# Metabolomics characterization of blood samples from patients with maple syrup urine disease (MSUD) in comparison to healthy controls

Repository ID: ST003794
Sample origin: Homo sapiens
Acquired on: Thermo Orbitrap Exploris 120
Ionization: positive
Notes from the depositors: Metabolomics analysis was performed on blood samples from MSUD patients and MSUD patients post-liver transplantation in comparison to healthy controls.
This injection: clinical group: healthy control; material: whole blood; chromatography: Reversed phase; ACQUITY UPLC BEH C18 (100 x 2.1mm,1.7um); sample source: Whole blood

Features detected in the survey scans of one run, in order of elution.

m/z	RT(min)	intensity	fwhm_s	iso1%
207.6392	1.57	9.6e5	1	-
318.1747	1.57	9.5e5	1	-
229.6398	1.57	9.0e5	1	-
363.1769	1.57	9.0e5	1	-
276.8444	1.57	8.8e5	1	-
376.6151	1.57	8.5e5	1	-
301.6790	1.57	8.4e5	1	-
375.6071	1.57	8.2e5	1	-
392.1303	1.57	7.7e5	1	-
472.7559	1.57	7.6e5	1	-
244.6450	1.57	7.5e5	2	-
252.1448	1.57	7.1e5	1	-
345.1268	1.57	6.8e5	1	-
208.6288	1.57	6.7e5	1	-
338.1009	1.57	6.4e5	1	-
390.6124	1.57	6.2e5	1	-
267.1683	1.57	6.2e5	1	-
223.6523	1.57	6.2e5	1	-
612.1285	1.57	6.1e5	1	-
237.6498	1.57	5.4e5	1	-
358.6948	1.57	5.2e5	1	-
179.1103	1.57	5.1e5	1	-
654.1867	1.57	5.1e5	1	-
274.1761	1.57	4.9e5	1	-
370.2087	1.57	4.8e5	1	-
251.6020	1.57	4.8e5	1	-
235.1422	1.57	4.8e5	1	-
676.0851	1.57	4.6e5	1	-
586.3379	1.57	4.4e5	1	-
244.5942	1.57	4.3e5	1	-
258.6606	1.57	4.3e5	1	-
359.0155	1.57	3.9e5	1	-
568.1382	1.57	3.1e5	1	-
613.1599	1.57	1.6e6	1	-
480.1648	1.57	1.3e6	2	-
378.1329	1.57	1.2e6	2	-
137.0459	1.57	1.2e6	1	-
403.8870	1.57	1.1e6	1	78
322.0770	1.57	9.2e5	1	-
466.1497	1.57	7.9e5	1	-
475.1496	1.57	7.5e5	1	-
426.2488	1.57	6.9e5	1	-
244.6576	1.57	6.9e5	2	-
452.1696	1.57	6.5e5	2	-
676.3359	1.57	6.2e5	1	-
382.1796	1.57	5.9e5	1	-
467.2615	1.57	5.9e5	2	-
281.1133	1.57	5.8e5	2	-
122.0967	1.57	5.4e5	1	-
364.1173	1.57	5.3e5	1	-
403.6200	1.57	5.0e5	1	-
406.1278	1.57	4.6e5	2	-
270.1449	1.57	4.5e5	1	-
422.1230	1.57	4.3e5	1	-
461.1340	1.57	4.0e5	1	-
244.1656	1.57	4.0e5	2	-
201.1235	1.57	3.8e5	2	-
380.1122	1.57	3.5e5	1	-
253.6398	1.57	3.4e5	1	-
536.1913	1.57	3.3e5	2	-
220.0639	1.57	3.3e5	1	-
213.1234	1.57	3.1e5	2	-
490.2514	1.57	3.1e5	1	-
448.1387	1.57	3.0e5	1	-
425.1161	1.57	2.8e5	1	-
413.2031	1.57	2.7e5	1	-
621.9457	1.58	1.5e6	1	-
461.2491	1.58	1.5e6	1	47
258.6098	1.58	1.4e6	2	-
334.1067	1.58	1.3e6	1	-
221.0921	1.58	1.2e6	2	-
472.2403	1.58	1.1e6	2	-
310.1762	1.58	1.1e6	2	-
78.8980	1.58	9.4e5	1	-
191.0815	1.58	7.8e5	1	-
367.1499	1.58	7.6e5	2	-
364.1353	1.58	7.1e5	2	-
78.8662	1.58	7.0e5	1	-
273.6553	1.58	6.8e5	1	-
456.8451	1.58	6.6e5	1	-
215.6548	1.58	6.3e5	1	-
276.1630	1.58	6.1e5	1	-
352.1163	1.58	5.7e5	2	-
91.9920	1.58	5.3e5	1	-
457.0458	1.58	5.1e5	1	-
385.1963	1.58	4.8e5	1	-
69.0358	1.58	4.8e5	1	-
217.1547	1.58	4.7e5	1	-
230.6602	1.58	4.6e5	2	-
386.1211	1.58	4.1e5	1	-
167.0835	1.58	1.5e6	1	-
360.2015	1.58	1.4e6	1	-
240.1019	1.58	1.4e6	1	-
309.1738	1.58	1.2e6	1	36
522.2903	1.58	1.0e6	1	65
78.8821	1.58	9.7e5	1	-
712.5062	1.58	9.0e5	2	-
283.6684	1.58	9.0e5	1	-
358.1262	1.58	8.8e5	1	-
436.1384	1.58	8.5e5	2	-
158.9614	1.58	8.4e5	2	-
425.9982	1.58	8.1e5	1	-
92.0105	1.58	7.6e5	2	-
78.9140	1.58	7.2e5	1	-
831.0900	1.58	7.0e5	2	-
663.5181	1.58	6.2e5	1	-
456.6447	1.58	6.2e5	1	-
92.0291	1.58	5.9e5	2	-
414.1614	1.58	5.7e5	4	-
391.1225	1.58	5.4e5	2	-
434.1591	1.58	5.2e5	3	-
524.1911	1.58	5.1e5	1	-
412.7110	1.58	4.9e5	1	-
623.4440	1.58	4.8e5	2	-
262.6486	1.58	4.4e5	1	-
210.1125	1.58	4.2e5	2	-
186.9562	1.58	4.0e5	1	-
100.5102	1.58	3.8e5	7	-
470.3337	1.58	3.5e5	1	-
489.0567	1.58	3.4e5	1	-
261.6498	1.58	3.0e5	1	-
703.5038	1.58	2.4e5	1	-
384.1782	1.59	1.8e6	1	-
206.1386	1.59	1.5e6	1	-
251.6653	1.59	1.4e6	2	-
712.3635	1.59	1.4e6	1	-
538.7813	1.59	1.4e6	1	-
219.1339	1.59	1.4e6	1	-
494.1803	1.59	1.3e6	2	-
830.7557	1.59	1.3e6	1	-
425.1668	1.59	1.3e6	1	-
192.0655	1.59	1.2e6	1	-
215.0485	1.59	1.2e6	1	-
431.0259	1.59	1.2e6	1	-
246.1449	1.59	1.2e6	1	24
508.1961	1.59	1.2e6	2	-
674.2996	1.59	1.1e6	1	73
315.0799	1.59	1.1e6	2	-
217.1047	1.59	1.1e6	1	-
244.6631	1.59	1.1e6	1	-
189.1233	1.59	1.1e6	2	-
461.0122	1.59	1.0e6	1	-
800.3552	1.59	1.0e6	1	-
450.7610	1.59	9.9e5	1	62
712.2200	1.59	9.7e5	2	53
630.7833	1.59	9.5e5	1	63
712.0774	1.59	9.5e5	1	-
538.5305	1.59	9.4e5	1	62
220.1179	1.59	8.9e5	1	-
461.2632	1.59	8.5e5	1	-
203.1390	1.59	8.1e5	2	-
464.1694	1.59	7.7e5	3	-
103.0545	1.59	7.2e5	1	-
498.6155	1.59	7.2e5	1	-
601.3200	1.59	6.4e5	1	-
572.3003	1.59	6.3e5	1	76
830.5895	1.59	5.8e5	2	167
663.6850	1.59	5.7e5	1	-
652.8057	1.59	5.5e5	1	-
340.7022	1.59	5.1e5	1	-
398.1572	1.59	4.6e5	2	-
260.1604	1.59	4.4e5	1	-
630.3098	1.59	4.2e5	1	-
519.1883	1.59	4.1e5	1	-
194.1176	1.59	4.0e5	2	-
384.1327	1.59	3.9e5	2	-
82.5371	1.59	3.9e5	5	-
309.6476	1.59	3.6e5	2	-
534.1751	1.59	3.6e5	1	-
389.2394	1.59	3.4e5	1	-
492.1648	1.59	3.2e5	3	-
489.2568	1.59	3.2e5	1	-
570.8042	1.59	3.1e5	1	-
230.0958	1.59	3.1e5	3	-
345.2131	1.59	3.0e5	1	-
370.2266	1.59	1.5e6	2	35
583.1088	1.59	1.5e6	1	-
728.6339	1.59	1.4e6	1	-
577.3200	1.59	1.3e6	1	47
287.1607	1.59	1.3e6	1	-
583.3095	1.59	1.2e6	1	-
582.9081	1.59	1.1e6	1	-
403.2325	1.59	1.1e6	3	-
253.1183	1.59	1.0e6	2	-
431.2263	1.59	9.8e5	1	-
654.2080	1.59	8.4e5	2	-
757.7989	1.59	8.2e5	1	-
261.1308	1.59	7.6e5	1	-
380.6171	1.59	7.4e5	1	-
304.1501	1.59	7.2e5	1	-
431.4268	1.59	7.1e5	1	-
583.5100	1.59	7.0e5	1	-
523.2672	1.59	6.8e5	1	-
248.0951	1.59	6.8e5	1	-
272.1354	1.59	6.3e5	2	-
388.6135	1.59	6.2e5	3	-
698.3786	1.59	6.2e5	1	-
380.1481	1.59	5.8e5	2	-
550.2068	1.59	5.7e5	2	-
560.2173	1.59	5.5e5	1	-
